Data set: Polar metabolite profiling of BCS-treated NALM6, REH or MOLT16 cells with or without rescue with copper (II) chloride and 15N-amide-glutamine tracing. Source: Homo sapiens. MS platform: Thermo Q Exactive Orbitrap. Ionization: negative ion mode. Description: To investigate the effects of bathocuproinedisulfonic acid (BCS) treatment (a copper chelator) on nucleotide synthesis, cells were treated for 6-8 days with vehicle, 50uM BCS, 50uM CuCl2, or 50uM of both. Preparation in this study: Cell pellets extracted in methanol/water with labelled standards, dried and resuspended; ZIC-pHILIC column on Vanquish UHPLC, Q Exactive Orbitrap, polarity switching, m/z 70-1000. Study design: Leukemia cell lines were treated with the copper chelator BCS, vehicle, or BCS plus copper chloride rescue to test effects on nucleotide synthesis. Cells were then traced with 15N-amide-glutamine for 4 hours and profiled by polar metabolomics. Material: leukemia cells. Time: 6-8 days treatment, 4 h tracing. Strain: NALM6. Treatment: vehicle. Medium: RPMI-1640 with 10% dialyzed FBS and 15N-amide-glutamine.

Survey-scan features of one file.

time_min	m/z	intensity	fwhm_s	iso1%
8.65	200.021	4.5e5	21	-
8.65	405.029	3.7e5	7	6
8.65	72.993	2.6e5	9	-
8.65	281.029	1.7e5	7	-
8.67	217.031	3.5e5	13	-
8.67	196.987	3.2e5	12	-
8.67	113.001	3.0e5	10	-
8.67	122.026	2.8e5	31	-
8.67	153.021	1.5e5	28	-
8.67	395.084	1.4e5	12	-
8.70	99.009	1.9e6	6	-
8.70	215.034	8.9e5	16	-
8.70	152.997	2.5e5	15	-
8.72	334.047	2.1e6	3	-
8.72	71.014	1.8e6	9	-
8.72	208.987	1.5e6	33	10
8.72	199.806	9.4e5	6	-
8.72	364.991	9.1e5	3	-
8.72	351.038	8.3e5	3	10
8.72	231.052	5.5e5	7	3
8.72	381.049	4.3e5	3	18
8.72	229.987	4.3e5	4	-
8.72	160.843	4.0e5	6	-
8.72	162.841	3.8e5	4	-
8.72	380.065	3.6e5	3	-
8.72	586.993	3.5e5	3	-
8.72	92.928	2.6e5	10	-
8.72	426.938	2.6e5	3	-
8.72	269.879	2.5e5	4	-
8.72	226.019	2.4e5	14	-
8.72	408.060	2.3e5	4	5
8.72	350.976	2.0e5	4	-
8.72	276.988	1.9e5	4	-
8.72	350.042	1.8e5	4	-
8.72	380.052	1.5e5	4	-
8.72	416.948	1.4e5	4	-
8.74	226.013	6.1e5	19	-
8.75	242.081	2.5e6	13	9
8.75	292.073	2.4e6	10	8
8.75	201.053	1.5e6	13	-
8.75	118.053	1.3e6	12	-
8.75	231.063	1.2e6	13	9
8.75	323.063	7.5e5	19	15
8.75	402.118	5.0e5	14	15
8.75	123.063	4.3e5	12	-
8.75	305.052	4.2e5	14	-
8.75	371.047	4.0e5	14	-
8.75	325.042	3.6e5	15	-
8.75	448.124	3.2e5	16	16
8.75	237.062	2.2e5	14	-
8.75	244.023	2.0e5	6	-
8.75	308.099	1.9e5	9	-
8.75	364.119	1.5e5	3	-
8.75	170.011	1.5e5	9	-
8.77	423.091	1.8e5	7	25
8.77	139.986	5.7e5	18	-
8.77	130.064	3.2e5	15	-
8.77	228.010	2.6e5	11	-
8.77	152.037	2.5e5	34	-
8.77	141.032	2.3e5	13	-
8.77	114.021	2.0e5	27	-
8.77	220.047	1.7e5	9	-
8.77	295.067	1.4e5	4	-
8.80	130.053	2.5e6	9	-
8.80	179.021	5.4e5	19	-
8.80	307.031	3.8e5	15	15
8.80	333.045	2.4e5	18	-
8.80	137.037	1.5e5	25	-
8.80	87.045	1.4e5	22	-
8.82	256.096	1.3e6	12	9
8.82	439.149	3.8e5	12	-
8.82	234.063	3.7e5	12	16
8.82	215.057	2.6e5	18	-
8.82	226.050	2.5e5	12	-
8.85	195.052	1.6e6	13	-
8.85	197.023	8.4e5	13	-
8.85	165.034	7.6e5	10	-
8.85	165.031	2.0e5	15	-
8.85	219.072	1.4e5	9	-
8.85	316.117	1.3e5	13	-
8.86	422.144	8.2e5	9	-
8.87	318.097	2.3e6	13	9
8.87	664.119	5.1e5	9	27
8.87	353.071	4.9e5	9	15
8.87	125.026	4.5e5	24	-
8.87	74.025	3.6e5	29	-
8.87	187.023	2.2e5	13	-
8.87	211.002	2.1e5	13	-
8.87	116.037	1.8e5	34	-
8.87	139.053	1.5e5	16	-
8.87	135.947	1.4e5	22	-
8.87	331.556	1.3e5	13	-
8.89	337.059	2.4e6	17	11
8.89	309.064	2.1e6	13	9
8.89	353.054	1.3e6	16	12
8.89	364.058	1.0e6	22	-
8.89	75.009	9.7e5	31	-
8.89	357.068	7.6e5	10	10
8.89	319.048	7.6e5	17	10
8.89	336.063	6.1e5	13	-
8.89	308.068	4.3e5	17	-
8.89	369.085	3.7e5	11	-
8.89	269.015	3.4e5	13	-
8.89	223.000	3.2e5	13	-
8.89	331.089	2.8e5	9	-
8.89	191.038	2.7e5	16	-
8.89	233.067	2.7e5	15	-
8.89	352.057	2.7e5	16	-
8.89	284.042	2.5e5	10	-
8.89	345.068	2.5e5	13	-
8.89	155.036	2.5e5	21	-
8.89	137.026	2.4e5	24	-
8.89	148.035	2.2e5	19	-
8.89	159.031	2.1e5	13	-
8.89	86.025	2.0e5	21	-
8.89	391.089	1.7e5	15	-
8.89	423.147	1.5e5	9	-
8.89	159.068	1.5e5	16	-
8.89	185.988	1.4e5	22	-
8.89	123.016	1.4e5	18	-
8.89	82.030	1.3e5	22	-
8.91	291.073	9.2e5	25	-
8.92	99.009	2.1e6	15	-
8.92	88.041	1.8e6	15	-
8.92	145.010	6.8e5	13	-
8.92	371.020	5.2e5	16	18
8.92	128.001	3.3e5	25	-
8.92	213.983	2.9e5	25	-
8.92	193.036	2.8e5	15	-
8.92	162.014	2.5e5	16	-
8.92	92.048	2.4e5	13	-
8.92	143.037	2.2e5	25	-
8.92	227.203	1.3e5	9	-
8.94	247.047	4.8e5	15	-
8.94	287.041	2.7e5	16	-
8.94	377.054	2.3e5	10	-
8.94	93.035	1.7e5	27	-
8.94	274.058	1.3e5	15	-
8.94	153.032	1.3e5	18	-
8.97	169.016	1.5e6	15	7
8.97	212.076	1.3e6	32	-
8.97	71.014	9.3e5	12	-
8.97	255.993	4.8e5	9	-
8.97	136.042	3.9e5	34	-
8.97	95.980	2.7e5	27	-
8.97	199.172	2.2e5	24	-
8.97	155.000	1.9e5	10	-
8.97	129.094	1.5e5	24	-
8.99	168.014	1.8e6	12	-
8.99	383.065	6.4e5	15	17
8.99	151.005	6.3e5	16	-
8.99	439.091	6.3e5	10	20
8.99	335.063	4.8e5	13	-
8.99	465.070	2.9e5	9	-
8.99	402.014	2.6e5	6	-
8.99	321.081	2.5e5	13	-
8.99	382.081	2.5e5	14	-
8.99	212.003	2.3e5	12	-
8.99	419.065	2.2e5	9	10
8.99	141.021	2.2e5	24	-
8.99	381.049	2.0e5	10	-
8.99	438.095	1.9e5	10	-
8.99	179.057	1.9e5	13	-
8.99	109.042	1.7e5	24	-
8.99	123.010	1.6e5	25	-
8.99	323.043	1.6e5	4	-
8.99	377.073	1.5e5	9	-
8.99	367.069	1.5e5	10	-
8.99	381.085	1.4e5	13	-
8.99	364.070	1.4e5	18	-
8.99	353.037	1.3e5	21	-
8.99	229.998	1.3e5	13	-
9.01	435.079	1.0e6	15	24
9.02	80.965	2.3e6	131	-
9.02	168.045	7.6e5	12	-
9.02	563.949	2.9e5	13	-
9.02	409.044	2.5e5	10	-
9.02	379.033	2.5e5	10	-
9.02	96.978	2.3e5	22	-
9.02	185.113	2.1e5	24	-
9.02	166.055	2.0e5	19	-
9.02	118.016	1.7e5	27	-
9.02	174.014	1.5e5	22	-
9.02	379.069	1.5e5	14	-
9.02	213.079	1.4e5	13	-
9.04	348.051	6.3e5	10	-
9.04	110.026	3.5e5	28	-
9.04	219.176	2.6e5	24	-
9.04	233.031	1.9e5	22	-
9.04	122.993	1.7e5	19	-
9.06	401.058	2.9e5	13	-
9.07	130.016	1.2e6	40	-
9.07	383.048	9.6e5	10	17
9.07	112.990	6.7e5	35	-
9.07	144.032	3.3e5	13	-
9.07	345.028	2.8e5	10	-
9.07	100.041	2.6e5	27	-
9.07	126.021	2.0e5	24	-
9.07	161.047	1.4e5	13	-
9.07	172.959	1.3e5	10	-
9.09	333.028	1.9e5	7	-
9.09	238.979	1.4e5	7	-
9.09	445.044	1.3e5	7	-
9.09	662.104	2.3e6	8	28
9.09	245.031	1.5e6	10	10
9.09	540.055	1.2e6	6	13
9.09	391.033	1.1e6	7	14
9.09	346.056	7.3e5	10	-
9.09	363.038	6.0e5	10	15
9.09	145.063	5.5e5	4	-
9.09	91.022	4.3e5	28	-
9.09	383.986	3.4e5	10	15
9.09	341.073	3.3e5	12	7
9.09	408.060	2.7e5	10	-
9.09	242.177	2.3e5	22	-
9.09	88.988	2.1e5	19	-
9.09	362.042	2.0e5	10	-
9.09	338.017	1.8e5	7	-
9.09	123.058	1.4e5	9	-
9.09	229.036	1.3e5	15	-
9.11	272.089	5.3e5	72	-
9.11	348.063	3.6e5	6	-
9.11	232.984	1.3e5	6	-
9.12	349.059	1.6e6	4	15
9.12	157.125	4.9e5	31	-
9.12	278.999	4.6e5	6	-
9.12	334.077	4.5e5	24	-
9.12	317.033	3.8e5	7	6
9.12	347.043	3.5e5	6	-
9.12	449.075	3.1e5	9	18
9.12	98.025	2.6e5	28	-
9.12	390.050	2.5e5	9	19
9.12	390.037	2.5e5	9	-
9.12	303.466	2.4e5	18	25
9.12	316.036	2.3e5	6	-
9.12	389.034	2.3e5	10	-
9.12	361.023	2.2e5	7	6
9.12	263.041	1.9e5	19	-
9.12	441.089	1.7e5	7	-
9.12	461.075	1.4e5	13	-
9.14	387.038	2.2e5	10	-
9.14	429.049	1.4e5	7	14
9.14	522.089	1.7e5	4	-
9.14	129.032	1.5e5	25	-
9.16	128.050	1.6e6	15	-
9.16	126.005	7.2e5	13	-
9.16	363.057	2.1e5	9	-
9.16	256.237	1.4e5	11	-
9.16	292.068	1.4e5	6	-
9.19	71.014	1.7e6	6	-
9.19	351.073	1.1e6	4	-
9.19	86.001	1.1e6	4	-
9.19	145.063	7.2e5	10	-
9.19	203.021	6.4e5	21	-
9.19	152.990	5.3e5	32	-
9.19	360.096	2.5e5	4	-
9.21	456.088	2.8e5	16	-
9.21	174.999	1.0e6	6	-
9.21	322.022	8.2e5	11	6
9.21	379.052	6.6e5	10	-
9.21	175.967	6.4e5	6	-
9.21	76.970	5.8e5	34	-
9.21	271.004	5.7e5	7	-
9.21	249.022	4.8e5	4	-
9.21	350.050	3.6e5	6	-
9.21	393.079	3.3e5	4	-
9.21	395.085	3.2e5	4	-
9.26	231.063	5.9e5	4	-
9.26	441.091	2.8e5	4	-
9.29	86.001	2.2e6	22	-
9.29	112.990	2.0e6	9	-
9.29	406.009	1.7e6	9	-
9.29	339.058	1.2e6	4	-
9.29	229.977	1.0e6	4	-
9.29	337.042	6.3e5	4	-
9.29	365.037	5.5e5	14	-
9.29	226.997	5.2e5	4	-
9.29	362.994	4.1e5	4	-
9.29	321.014	3.7e5	4	-
9.29	366.069	3.4e5	4	-
9.34	73.029	7.9e5	9	-
9.34	354.065	4.0e5	4	-
9.34	608.942	3.6e5	4	-
9.38	131.037	9.7e5	25	-
9.38	235.047	3.8e5	4	-
9.41	131.048	2.2e6	13	-
9.41	549.059	4.7e5	6	-
9.41	351.231	2.5e5	3	-
9.43	253.003	2.6e6	3	-
9.43	393.014	1.5e6	4	-
9.43	437.020	1.2e6	4	23
9.43	175.967	1.0e6	15	-
9.43	607.940	8.6e5	4	-
9.43	231.063	8.3e5	4	-
9.43	234.992	7.5e5	4	-
9.43	389.014	7.2e5	22	-
9.43	392.065	6.9e5	6	-
9.43	535.076	6.6e5	4	-
9.43	265.057	6.4e5	4	-
9.43	382.063	5.3e5	4	-
9.43	309.047	4.9e5	4	-
9.43	337.042	4.8e5	4	-
9.43	350.050	4.3e5	4	-
9.43	436.024	4.1e5	4	-
9.43	571.054	3.7e5	9	-
9.43	682.128	3.6e5	4	9
9.46	85.030	1.8e6	35	-
9.48	154.016	5.4e5	6	-
9.48	98.967	5.0e5	9	-
9.48	333.068	3.8e5	10	-
9.48	233.156	3.2e5	4	-
9.48	459.089	1.7e5	4	-
9.51	161.047	8.8e5	9	-
9.51	88.004	6.9e5	75	-
9.51	233.031	3.2e5	4	-
9.51	543.061	3.2e5	4	-
9.51	259.046	2.8e5	4	-
9.51	391.070	2.8e5	4	-
9.51	303.967	2.6e5	6	-
9.51	382.965	2.6e5	4	-
9.51	447.059	2.5e5	4	-
9.51	529.087	2.4e5	4	-
9.53	157.125	5.9e5	78	-
9.53	359.095	1.9e5	4	-
9.53	337.078	1.7e5	4	-
9.53	406.977	1.6e5	6	-
9.53	350.884	1.6e5	4	-
9.55	351.073	1.1e6	4	-
9.55	367.069	6.6e5	4	-
9.55	359.059	6.3e5	4	-
9.55	143.109	5.1e5	94	-
9.55	292.068	3.1e5	16	-
9.55	307.972	1.7e5	6	-
9.58	732.137	3.6e5	6	-
9.58	291.073	3.2e5	12	-
9.58	305.977	3.1e5	6	-
9.58	274.057	2.0e5	4	-
9.58	316.068	1.7e5	4	-
9.60	377.998	3.2e5	9	-
9.63	339.057	2.6e6	6	14
9.63	102.057	2.2e6	7	-
9.63	147.044	2.1e6	6	-
9.63	174.962	2.1e6	4	-
9.63	358.092	1.5e6	7	-
9.63	893.223	1.0e6	12	-
9.63	505.145	9.9e5	7	23
9.63	344.061	8.2e5	10	-
9.63	322.078	6.3e5	4	-
9.63	309.047	6.3e5	4	-
9.63	133.016	4.4e5	15	-
9.63	355.052	3.6e5	12	-
9.63	251.042	3.5e5	4	-
9.63	341.073	3.4e5	6	-
9.63	315.082	3.2e5	9	6
9.63	311.063	2.9e5	4	-
9.63	409.009	2.6e5	7	-
9.63	265.021	2.5e5	6	-
9.63	389.034	2.4e5	6	-
9.63	256.237	2.0e5	6	-
9.63	402.049	1.9e5	4	-
9.63	249.062	1.9e5	9	-
9.63	398.094	1.7e5	4	-
9.63	221.031	1.7e5	4	-
9.63	556.106	1.6e5	9	-
9.63	690.171	1.5e5	16	-
9.63	427.073	1.5e5	4	-
9.63	384.080	1.5e5	6	-
9.63	227.202	1.4e5	4	-
9.63	338.074	1.3e5	15	-
9.63	589.077	1.3e5	4	-
9.65	257.092	2.6e6	10	6
9.65	329.113	1.7e6	9	13
9.65	366.068	6.4e5	13	-
9.65	321.047	2.1e6	4	13
9.65	409.100	2.0e6	7	-
9.65	229.977	1.7e6	4	9
9.65	349.042	1.6e6	10	-
9.65	306.986	1.5e6	3	-
9.65	152.061	1.4e6	13	-
9.65	117.021	1.4e6	78	-
9.65	278.999	1.3e6	4	-
9.65	317.033	1.3e6	3	14
9.65	573.032	1.3e6	3	-
9.65	247.047	1.3e6	7	-
9.65	129.040	1.3e6	13	-
9.65	201.022	1.2e6	4	-
9.65	347.043	1.1e6	3	15
9.65	319.048	1.1e6	3	-
9.65	104.036	1.1e6	15	-
9.65	337.042	9.6e5	13	-
9.65	349.059	9.1e5	3	-
9.65	168.029	9.1e5	13	-
9.65	374.054	7.1e5	4	6
9.65	152.013	7.0e5	12	-
9.65	461.076	6.7e5	3	-
9.65	382.063	6.2e5	6	-
9.65	381.982	6.1e5	3	5
9.65	121.031	6.0e5	103	-
9.65	390.082	5.9e5	12	-
9.65	206.031	5.8e5	19	-
